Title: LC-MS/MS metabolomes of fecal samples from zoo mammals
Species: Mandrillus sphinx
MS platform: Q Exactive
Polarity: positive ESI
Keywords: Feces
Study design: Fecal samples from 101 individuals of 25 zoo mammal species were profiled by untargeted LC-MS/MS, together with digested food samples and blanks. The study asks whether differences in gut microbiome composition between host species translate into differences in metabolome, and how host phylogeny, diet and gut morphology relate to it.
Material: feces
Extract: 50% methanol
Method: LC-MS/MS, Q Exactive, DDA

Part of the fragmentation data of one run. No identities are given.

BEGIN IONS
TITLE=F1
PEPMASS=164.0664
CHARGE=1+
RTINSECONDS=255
82.0137 21
100.0242 100
105.0334 6
115.0865 22
118.0348 33
121.9578 9
123.0402 13
123.9548 6
141.0507 5
149.0121 9
END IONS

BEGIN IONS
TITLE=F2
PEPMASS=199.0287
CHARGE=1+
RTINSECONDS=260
74.0964 12
97.0075 10
106.9919 53
115.9640 14
125.0025 100
128.9505 7
130.0080 5
148.0183 7
158.0028 79
176.0133 34
END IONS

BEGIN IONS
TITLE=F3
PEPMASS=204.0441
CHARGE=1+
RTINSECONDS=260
121.9578 25
133.0075 5
139.9687 4
139.9814 4
145.0075 36
151.0182 8
162.0309 4
163.0178 100
181.0286 48
186.0341 3
END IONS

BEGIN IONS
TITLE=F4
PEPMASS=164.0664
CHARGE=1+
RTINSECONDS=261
82.0137 19
100.0242 100
105.0334 7
115.0865 21
118.0348 33
121.9578 9
123.0402 12
123.9548 6
141.0507 5
149.0120 12
END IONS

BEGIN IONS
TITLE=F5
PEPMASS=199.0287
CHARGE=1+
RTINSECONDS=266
74.0964 12
97.0076 12
106.9919 53
115.9641 16
125.0025 100
128.9508 5
130.0080 6
148.0183 6
158.0028 81
176.0132 32
END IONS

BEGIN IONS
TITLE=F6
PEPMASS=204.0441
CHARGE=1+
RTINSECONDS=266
121.9577 24
133.0075 4
139.9687 3
139.9813 3
145.0075 33
151.0179 9
162.0307 4
163.0178 100
181.0285 45
186.0336 3
END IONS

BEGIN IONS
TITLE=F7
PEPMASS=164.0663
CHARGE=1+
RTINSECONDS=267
82.0137 18
100.0242 100
115.0866 35
118.0348 37
121.9577 9
123.0402 13
123.9547 7
131.0014 6
141.0508 6
149.0121 18
END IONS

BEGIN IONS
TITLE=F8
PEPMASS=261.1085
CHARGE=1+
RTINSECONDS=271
131.0020 8
149.0120 41
154.9417 7
162.1314 4
167.0229 7
168.9751 7
172.9526 24
186.9855 25
223.0489 22
261.1084 100
END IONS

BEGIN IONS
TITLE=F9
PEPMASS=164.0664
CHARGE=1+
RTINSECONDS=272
82.0137 19
100.0242 100
105.0334 7
115.0865 35
118.0348 37
121.9578 9
123.0401 15
123.9547 7
141.0508 7
149.0121 17
END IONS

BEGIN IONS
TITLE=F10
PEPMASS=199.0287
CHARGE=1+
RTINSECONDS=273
74.0963 12
97.0077 9
106.9919 48
115.9641 16
125.0025 100
128.9510 5
130.0079 4
133.9755 5
158.0029 80
176.0133 32
END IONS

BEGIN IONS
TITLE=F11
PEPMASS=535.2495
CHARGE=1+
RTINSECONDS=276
104.1163 5
190.8659 6
279.1207 100
284.3318 6
347.2310 8
363.2252 11
364.2324 6
439.0837 7
470.1984 6
482.8666 7
END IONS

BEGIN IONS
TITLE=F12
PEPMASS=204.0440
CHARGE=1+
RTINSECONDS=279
121.9578 27
133.0073 5
139.9688 4
139.9818 4
145.0076 34
151.0181 8
162.0307 5
163.0177 100
181.0285 42
186.0341 3
END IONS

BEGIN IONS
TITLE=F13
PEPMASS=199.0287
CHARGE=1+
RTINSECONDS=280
74.0963 11
97.0075 8
106.9918 52
115.9641 17
125.0025 100
128.9510 6
130.0079 6
148.0186 6
158.0028 83
176.0132 32
END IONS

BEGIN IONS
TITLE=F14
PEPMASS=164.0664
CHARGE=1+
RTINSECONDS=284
82.0137 18
100.0242 100
105.0334 6
115.0866 30
118.0348 31
121.9578 7
123.0401 14
131.0013 6
141.0507 6
149.0121 15
END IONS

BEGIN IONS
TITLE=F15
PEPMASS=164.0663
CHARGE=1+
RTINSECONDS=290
82.0137 19
100.0242 100
105.0334 6
115.0865 18
118.0348 34
121.9577 8
123.0402 16
123.9545 6
141.0507 5
149.0120 10
END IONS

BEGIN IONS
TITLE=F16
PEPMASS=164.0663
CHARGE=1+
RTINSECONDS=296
82.0137 19
100.0243 100
105.0335 6
115.0866 19
118.0348 32
121.9579 7
123.0403 14
123.9548 5
141.0508 6
149.0121 10
END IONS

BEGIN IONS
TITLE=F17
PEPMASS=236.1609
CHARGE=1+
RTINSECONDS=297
109.9585 13
112.9909 56
131.0014 100
149.0121 75
153.9485 13
154.0172 16
167.0231 11
171.9590 8
172.0282 12
236.1616 31
END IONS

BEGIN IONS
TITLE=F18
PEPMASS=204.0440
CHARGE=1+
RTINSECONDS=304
121.9578 31
133.0074 5
139.9680 5
145.0076 34
151.0180 9
162.0307 6
163.0177 100
181.0286 42
186.0336 4
192.1161 6
END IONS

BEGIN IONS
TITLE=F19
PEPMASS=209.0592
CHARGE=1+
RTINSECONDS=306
84.9596 100
102.9702 14
123.0232 10
125.9861 33
135.0231 40
143.9967 28
153.0337 16
173.0389 22
191.0491 4
209.0598 56
END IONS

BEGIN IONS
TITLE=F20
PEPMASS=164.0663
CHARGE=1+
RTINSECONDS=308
82.0137 20
100.0242 100
105.0334 6
115.0866 25
118.0348 34
121.9578 7
123.0401 15
123.9548 5
141.0507 6
149.0121 14
END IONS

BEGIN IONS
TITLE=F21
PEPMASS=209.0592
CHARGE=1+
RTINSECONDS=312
84.9596 100
102.9702 15
123.0232 15
125.9862 33
135.0231 67
143.9968 28
153.0337 25
161.0388 8
173.0388 37
209.0598 94
END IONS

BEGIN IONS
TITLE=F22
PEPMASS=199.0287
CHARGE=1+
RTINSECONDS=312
74.0964 11
97.0075 9
106.9919 53
115.9641 33
125.0025 100
128.9507 9
133.9751 9
148.0184 8
158.0028 89
176.0133 30
END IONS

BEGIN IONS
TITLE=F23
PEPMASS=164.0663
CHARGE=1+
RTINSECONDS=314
82.0137 20
100.0242 100
105.0333 6
115.0865 19
118.0348 30
121.9578 8
123.0401 13
123.9548 5
141.0506 5
149.0120 10
END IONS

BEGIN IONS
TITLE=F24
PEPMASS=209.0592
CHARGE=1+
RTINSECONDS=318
84.9596 100
102.9702 15
123.0231 15
125.9861 29
135.0231 55
143.9967 30
153.0338 20
161.0390 8
173.0388 33
209.0598 79
END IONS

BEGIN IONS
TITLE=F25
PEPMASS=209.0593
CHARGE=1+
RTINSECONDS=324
84.9597 100
102.9703 15
123.0230 13
125.9862 32
135.0232 53
143.9969 29
153.0337 19
173.0389 29
191.0491 6
209.0599 75
END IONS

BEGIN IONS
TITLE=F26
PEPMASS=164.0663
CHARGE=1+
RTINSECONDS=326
82.0138 18
100.0243 100
105.0335 6
115.0866 16
118.0349 32
121.9578 6
123.0402 15
123.9549 4
141.0507 6
149.0122 8
END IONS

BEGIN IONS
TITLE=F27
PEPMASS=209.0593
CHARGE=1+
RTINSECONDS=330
84.9597 100
102.9702 15
117.9596 7
123.0231 11
125.9862 33
135.0231 45
143.9968 29
153.0337 15
173.0388 24
209.0598 59
END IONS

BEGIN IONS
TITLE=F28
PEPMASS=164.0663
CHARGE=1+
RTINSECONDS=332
82.0138 18
100.0242 100
105.0334 6
115.0866 17
118.0348 32
121.9577 7
123.0402 15
123.9549 4
141.0508 5
149.0120 7
END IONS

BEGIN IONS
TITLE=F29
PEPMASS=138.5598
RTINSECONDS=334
55.9346 3
56.9651 100
84.0149 8
97.9913 12
104.0361 6
113.0413 8
113.9639 3
121.0393 5
128.9508 7
131.0019 3
END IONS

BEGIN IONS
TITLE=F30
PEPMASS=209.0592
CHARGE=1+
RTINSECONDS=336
84.9597 100
102.9702 15
117.9594 8
123.0232 10
125.9862 32
135.0231 40
143.9967 26
153.0336 14
173.0388 23
209.0598 57
END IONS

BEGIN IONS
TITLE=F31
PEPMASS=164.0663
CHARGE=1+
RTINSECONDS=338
82.0137 19
100.0242 100
105.0334 7
115.0866 23
118.0348 31
121.9579 7
123.0402 16
131.0015 6
141.0507 5
149.0120 11
END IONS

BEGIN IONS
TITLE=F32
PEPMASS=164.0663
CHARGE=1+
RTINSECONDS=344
82.0137 18
100.0242 100
105.0334 6
115.0865 31
118.0348 40
121.9578 5
123.0401 17
131.0014 4
141.0507 7
149.0121 15
END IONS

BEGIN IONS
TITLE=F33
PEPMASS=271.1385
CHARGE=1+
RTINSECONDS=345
58.0655 11
207.0208 11
223.0921 4
225.0327 6
228.9786 4
229.1031 4
230.1126 4
230.2477 100
248.1236 72
271.1396 5
END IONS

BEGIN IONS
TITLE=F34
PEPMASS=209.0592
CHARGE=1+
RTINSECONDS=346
84.9596 100
102.9702 14
117.9593 8
123.0231 8
125.9862 31
135.0231 27
143.9967 30
153.0338 10
173.0389 16
209.0598 39
END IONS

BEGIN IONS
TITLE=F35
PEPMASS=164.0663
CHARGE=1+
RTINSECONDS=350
82.0137 18
100.0242 100
105.0334 6
115.0866 30
118.0348 37
121.9577 6
123.0402 16
131.0016 5
141.0508 7
149.0120 14
END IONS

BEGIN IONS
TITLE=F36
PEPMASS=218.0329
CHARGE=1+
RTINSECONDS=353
131.0015 38
135.9263 29
149.0122 100
153.9370 50
167.0227 23
172.0277 11
176.9539 10
177.0069 72
195.0177 18
195.0720 31
END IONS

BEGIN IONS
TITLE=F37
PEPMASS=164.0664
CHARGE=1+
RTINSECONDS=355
82.0137 20
100.0242 100
105.0333 5
115.0865 20
118.0348 31
121.9578 6
123.0401 15
131.0014 4
141.0508 6
149.0121 10
END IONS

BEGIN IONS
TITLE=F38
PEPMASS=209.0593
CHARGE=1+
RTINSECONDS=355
84.9596 100
102.9702 16
117.9594 12
123.0232 6
125.9862 31
135.0231 24
143.9967 29
153.0338 9
173.0388 14
209.0598 33
END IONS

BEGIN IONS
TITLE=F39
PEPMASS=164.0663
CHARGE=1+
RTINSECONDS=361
82.0138 18
100.0242 100
105.0334 5
115.0866 15
118.0348 34
121.9577 6
123.0402 16
123.9548 4
141.0507 7
149.0122 7
END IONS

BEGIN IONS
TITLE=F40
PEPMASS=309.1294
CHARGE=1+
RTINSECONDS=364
112.8783 3
137.0684 7
202.8953 17
203.8953 4
220.9055 56
221.9062 16
238.9173 13
243.9216 3
309.1307 100
END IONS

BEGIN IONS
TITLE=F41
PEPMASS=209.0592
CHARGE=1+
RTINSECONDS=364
84.9596 100
102.9701 16
117.9594 14
125.9861 34
135.0231 18
143.9966 29
153.0337 7
167.0121 4
173.0388 13
209.0597 25
END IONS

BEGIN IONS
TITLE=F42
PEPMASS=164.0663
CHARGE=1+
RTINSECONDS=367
82.0137 20
100.0242 100
105.0334 6
115.0865 17
118.0348 33
121.9577 5
123.0401 17
123.9549 4
141.0508 7
149.0120 8
END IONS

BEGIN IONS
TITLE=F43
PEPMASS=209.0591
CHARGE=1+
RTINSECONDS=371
84.9597 100
102.9702 14
117.9594 16
123.0234 4
125.9862 29
135.0232 14
143.9967 28
153.0339 4
173.0390 8
209.0600 19
END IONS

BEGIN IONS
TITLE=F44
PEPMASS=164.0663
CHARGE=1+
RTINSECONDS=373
82.0137 19
100.0242 100
105.0334 6
115.0865 23
118.0348 32
121.9577 5
123.0401 16
131.0015 5
141.0507 6
149.0120 13
END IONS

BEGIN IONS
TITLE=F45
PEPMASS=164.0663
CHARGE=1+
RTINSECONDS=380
82.0137 19
100.0243 100
105.0334 6
115.0866 19
118.0349 35
121.9579 4
123.0402 15
131.0017 4
141.0508 6
149.0122 10
END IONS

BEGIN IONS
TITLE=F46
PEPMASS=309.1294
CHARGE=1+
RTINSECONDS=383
85.1010 3
137.0684 6
159.1962 3
202.8952 19
220.9060 61
221.9057 21
238.9168 11
243.9213 6
289.1030 3
309.1306 100
END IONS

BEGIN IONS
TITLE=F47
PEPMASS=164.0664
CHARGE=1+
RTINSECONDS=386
82.0137 18
100.0242 100
105.0335 7
115.0866 15
118.0348 32
121.9579 4
123.0401 15
131.0014 3
141.0507 6
149.0122 7
END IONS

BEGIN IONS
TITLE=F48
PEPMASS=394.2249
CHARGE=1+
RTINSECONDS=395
203.0582 9
227.0951 68
243.0899 48
245.1067 55
257.1053 32
261.1008 31
275.1163 17
335.1868 12
353.1995 80
371.2099 100
END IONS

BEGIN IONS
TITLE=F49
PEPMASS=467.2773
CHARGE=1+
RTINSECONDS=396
227.0956 37
243.0892 32
245.1063 21
257.1057 20
261.1003 8
275.1174 5
353.1995 48
371.2097 100
385.1782 16
394.2269 6
END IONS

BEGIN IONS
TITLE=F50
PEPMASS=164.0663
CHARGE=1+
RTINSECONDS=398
82.0137 19
100.0242 100
105.0335 6
115.0865 14
118.0348 34
121.9577 4
123.0401 19
131.0013 3
141.0507 7
149.0121 7
END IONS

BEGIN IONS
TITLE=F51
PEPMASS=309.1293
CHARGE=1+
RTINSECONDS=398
80.9477 4
137.0686 13
202.8950 26
203.8954 5
220.9057 69
221.9067 25
238.9165 14
243.9226 10
244.9213 3
309.1305 100
END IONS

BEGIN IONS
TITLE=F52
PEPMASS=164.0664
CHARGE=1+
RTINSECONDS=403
82.0138 17
100.0243 100
105.0335 6
115.0866 23
118.0349 38
121.9576 4
123.0403 18
131.0017 5
141.0506 8
149.0121 12
END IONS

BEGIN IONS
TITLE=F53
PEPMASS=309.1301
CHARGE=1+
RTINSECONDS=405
90.9767 4
137.0682 12
202.8952 16
203.8959 5
220.9058 44
221.9053 19
238.9172 12
243.9215 4
246.0290 3
309.1310 100
END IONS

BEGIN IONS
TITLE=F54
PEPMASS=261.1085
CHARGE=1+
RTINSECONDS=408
58.9101 7
80.9479 8
90.9766 9
113.0709 17
116.0707 11
173.0233 14
201.0719 15
261.1058 100
END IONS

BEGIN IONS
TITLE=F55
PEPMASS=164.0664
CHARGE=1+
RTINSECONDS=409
82.0137 19
100.0242 100
105.0334 6
115.0866 25
118.0348 36
123.0402 16
131.0014 5
132.0495 3
141.0508 9
149.0121 12
END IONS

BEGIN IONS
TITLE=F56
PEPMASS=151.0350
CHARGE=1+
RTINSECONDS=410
87.0040 14
88.0042 56
97.0094 44
100.0243 26
108.0562 40
111.0201 67
113.0709 38
115.9640 18
119.0634 100
128.0192 25
END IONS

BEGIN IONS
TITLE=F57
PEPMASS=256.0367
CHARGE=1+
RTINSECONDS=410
113.0710 95
170.0248 12
171.0214 100
187.0161 58
189.0321 54
205.0268 19
209.0537 19
214.9734 12
215.0113 62
233.0216 30
END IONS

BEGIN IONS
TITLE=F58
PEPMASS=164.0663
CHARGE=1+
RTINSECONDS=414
82.0137 19
100.0242 100
105.0334 8
115.0865 11
118.0348 34
121.9578 4
123.0402 18
131.0013 2
141.0506 5
149.0120 5
END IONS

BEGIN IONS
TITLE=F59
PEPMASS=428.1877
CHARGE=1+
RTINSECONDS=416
149.0961 4
154.9323 4
172.9429 21
190.9531 25
217.0497 10
309.2787 18
323.1184 22
341.1301 100
359.1402 10
364.1459 10
END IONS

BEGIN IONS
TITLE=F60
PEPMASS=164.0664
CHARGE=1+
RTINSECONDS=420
82.0138 18
100.0243 100
105.0334 5
115.0866 13
118.0348 30
121.9577 3
123.0402 17
131.0016 3
141.0507 7
149.0121 5
END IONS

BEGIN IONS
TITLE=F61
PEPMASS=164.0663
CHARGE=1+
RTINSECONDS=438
82.0137 20
100.0242 100
105.0335 8
115.0865 13
118.0348 32
121.9575 3
123.0401 17
131.0014 3
141.0506 7
149.0122 6
END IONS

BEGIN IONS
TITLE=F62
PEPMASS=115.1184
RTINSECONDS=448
56.0498 14
58.0654 100
87.0916 65
END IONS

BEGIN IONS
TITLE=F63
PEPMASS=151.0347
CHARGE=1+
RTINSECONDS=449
78.9988 12
87.0040 19
88.0041 70
97.0095 47
108.0560 18
111.0201 100
113.0708 14
115.9639 23
119.0634 39
138.9799 16
END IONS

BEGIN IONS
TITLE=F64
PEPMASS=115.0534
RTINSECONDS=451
56.0498 12
58.0654 100
87.0916 61
END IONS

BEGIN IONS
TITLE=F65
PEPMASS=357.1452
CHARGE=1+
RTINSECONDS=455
113.0709 100
137.0687 19
161.9697 17
249.7263 14
251.8659 72
269.8742 22
292.9128 22
309.9000 55
310.8969 20
357.1465 20
END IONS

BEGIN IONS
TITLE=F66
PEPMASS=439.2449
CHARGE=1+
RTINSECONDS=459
189.0054 45
199.0262 70
203.0211 37
217.0369 58
227.2002 100
228.2036 26
337.1660 24
339.1825 53
357.1458 56
373.1880 30
END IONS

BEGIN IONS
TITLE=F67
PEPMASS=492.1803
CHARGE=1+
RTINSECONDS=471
232.0749 25
233.0831 28
246.0912 32
247.0980 27
288.1371 17
348.1841 24
423.1357 34
428.1404 74
446.1497 100
451.1551 22
END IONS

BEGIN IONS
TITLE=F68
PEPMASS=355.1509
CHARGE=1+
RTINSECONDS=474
113.0708 10
142.9386 61
199.0386 13
217.0498 40
258.8622 12
276.8737 11
308.8999 58
313.2134 6
331.9153 9
355.1521 100
END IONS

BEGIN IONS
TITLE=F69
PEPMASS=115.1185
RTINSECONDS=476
56.0498 13
58.0654 100
87.0916 69
END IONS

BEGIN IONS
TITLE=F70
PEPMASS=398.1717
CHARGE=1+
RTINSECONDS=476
80.9476 1
142.9387 11
144.9341 5
355.1530 4
356.1551 35
357.1471 100
398.1740 2
END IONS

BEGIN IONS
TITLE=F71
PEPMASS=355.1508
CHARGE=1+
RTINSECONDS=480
113.0707 26
142.9386 28
199.0385 22
217.0494 53
258.8636 26
276.8747 11
304.9536 13
308.8999 100
309.9008 21
355.1515 59
END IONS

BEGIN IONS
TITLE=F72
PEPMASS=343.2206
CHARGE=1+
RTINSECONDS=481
54.9817 5
82.8925 7
223.7807 7
297.8900 10
343.2218 100
END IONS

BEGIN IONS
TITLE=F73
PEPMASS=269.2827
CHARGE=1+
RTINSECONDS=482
57.9733 5
90.9769 9
113.0708 22
127.8691 6
186.9472 12
187.0163 100
205.0266 40
228.0427 14
228.2317 47
266.7952 6
END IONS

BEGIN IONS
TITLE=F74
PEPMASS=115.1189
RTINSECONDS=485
56.0498 11
58.0654 100
87.0916 68
END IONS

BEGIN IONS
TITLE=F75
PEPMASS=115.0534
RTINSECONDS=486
56.0498 13
58.0654 100
87.0916 63
END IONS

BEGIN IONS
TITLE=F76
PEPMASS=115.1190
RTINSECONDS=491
56.0498 14
58.0654 100
87.0916 67
END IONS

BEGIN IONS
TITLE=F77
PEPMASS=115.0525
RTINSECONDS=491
56.0498 14
58.0654 100
87.0916 62
END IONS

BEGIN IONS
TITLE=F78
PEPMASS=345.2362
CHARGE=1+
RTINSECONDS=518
56.0434 4
62.9819 70
90.9767 30
113.0708 4
287.7203 5
345.2369 100
END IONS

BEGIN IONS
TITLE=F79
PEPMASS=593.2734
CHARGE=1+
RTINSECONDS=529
90.9764 5
110.9745 5
185.0743 5
239.7687 5
399.1786 28
483.2271 6
533.2544 46
593.2742 100
END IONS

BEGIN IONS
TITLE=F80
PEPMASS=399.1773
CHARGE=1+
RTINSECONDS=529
67.9337 1
78.0816 1
142.9385 15
219.0281 1
319.2206 3
335.2918 1
357.1427 1
399.1784 100
END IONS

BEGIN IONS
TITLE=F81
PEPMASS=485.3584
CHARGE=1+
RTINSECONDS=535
243.2781 1
443.3471 37
444.3501 17
485.3595 100
END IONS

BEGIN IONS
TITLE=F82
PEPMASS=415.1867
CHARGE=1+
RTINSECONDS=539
57.0702 29
59.9906 17
65.8897 1
116.0529 100
172.1154 76
373.2304 2
374.3065 2
415.1870 8
END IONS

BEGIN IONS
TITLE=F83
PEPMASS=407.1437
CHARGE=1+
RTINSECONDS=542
89.0702 2
90.9767 3
124.0874 2
142.9385 46
212.1179 14
213.1226 3
301.9092 2
339.1573 100
360.3246 3
380.1856 3
END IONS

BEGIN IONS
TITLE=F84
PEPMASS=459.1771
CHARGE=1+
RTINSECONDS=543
72.9753 5
209.2051 6
326.0705 7
459.1786 100
END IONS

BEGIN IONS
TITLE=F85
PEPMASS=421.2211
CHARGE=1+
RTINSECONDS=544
142.9385 58
339.1571 100
341.2658 86
342.2683 1
380.1830 3
END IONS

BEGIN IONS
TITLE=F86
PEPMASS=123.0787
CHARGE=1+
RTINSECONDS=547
54.0342 2
81.0447 4
82.0525 100
83.0604 2
95.0604 3
123.0788 6
END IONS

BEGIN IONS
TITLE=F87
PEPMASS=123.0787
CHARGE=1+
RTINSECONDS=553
81.0447 5
82.0525 100
123.0800 5
END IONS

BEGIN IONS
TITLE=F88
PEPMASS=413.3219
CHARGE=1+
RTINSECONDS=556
90.9767 2
214.8705 1
227.2682 1
265.0486 2
371.1626 27
372.1652 21
406.0515 1
413.3242 100
END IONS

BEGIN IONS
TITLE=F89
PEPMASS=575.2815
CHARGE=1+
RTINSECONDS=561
136.8728 3
138.9975 3
167.1343 4
189.1447 4
256.1054 4
302.9473 5
371.1611 41
495.3271 5
499.6027 5
575.2832 100
END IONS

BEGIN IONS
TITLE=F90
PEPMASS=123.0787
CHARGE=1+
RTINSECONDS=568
54.0342 3
81.0447 5
82.0525 100
95.0604 3
123.0789 4
END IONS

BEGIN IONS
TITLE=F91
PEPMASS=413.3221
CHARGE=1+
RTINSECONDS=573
143.9505 2
176.1747 2
371.1622 31
372.1652 20
379.3669 2
413.3244 100
END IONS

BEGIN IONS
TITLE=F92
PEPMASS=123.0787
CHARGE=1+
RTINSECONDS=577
54.0342 1
81.0447 4
82.0525 100
83.0604 1
95.0603 1
123.0799 5
END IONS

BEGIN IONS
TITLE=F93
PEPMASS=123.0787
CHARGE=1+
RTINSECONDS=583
54.0342 2
68.0496 1
81.0448 9
82.0525 100
83.0237 1
95.0605 4
123.0791 2
END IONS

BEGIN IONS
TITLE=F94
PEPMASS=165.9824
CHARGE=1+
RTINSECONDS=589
83.0240 4
83.0601 4
122.0709 2
123.0668 3
124.0506 3
124.0869 24
124.9560 1
142.9668 100
148.0863 3
165.9828 19
END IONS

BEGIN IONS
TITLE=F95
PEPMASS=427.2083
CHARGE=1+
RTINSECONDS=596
90.9766 8
95.1151 4
109.1486 4
142.9379 11
150.9727 4
286.7570 4
385.1780 14
386.1818 4
419.8560 3
427.2101 100
END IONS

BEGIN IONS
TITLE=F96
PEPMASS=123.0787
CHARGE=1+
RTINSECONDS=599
54.0342 2
81.0447 5
82.0525 100
83.0603 2
95.0603 2
123.0789 5
END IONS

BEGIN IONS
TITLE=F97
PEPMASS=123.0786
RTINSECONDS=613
54.0342 1
81.0447 5
82.0525 100
83.0604 1
95.0604 2
123.0798 5
END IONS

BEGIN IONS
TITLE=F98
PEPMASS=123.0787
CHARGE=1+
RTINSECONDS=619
54.0342 1
81.0448 4
82.0525 100
83.0602 2
95.0601 1
123.0797 6
END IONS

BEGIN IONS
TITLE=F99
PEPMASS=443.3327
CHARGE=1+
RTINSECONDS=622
101.0086 2
140.9282 3
155.1845 2
177.9786 2
194.7774 3
294.1435 3
352.6736 3
401.2995 100
402.3030 45
443.3346 97
END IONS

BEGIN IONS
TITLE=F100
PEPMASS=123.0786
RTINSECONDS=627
54.0341 2
81.0447 6
82.0525 100
83.0603 2
95.0603 3
123.0787 5
END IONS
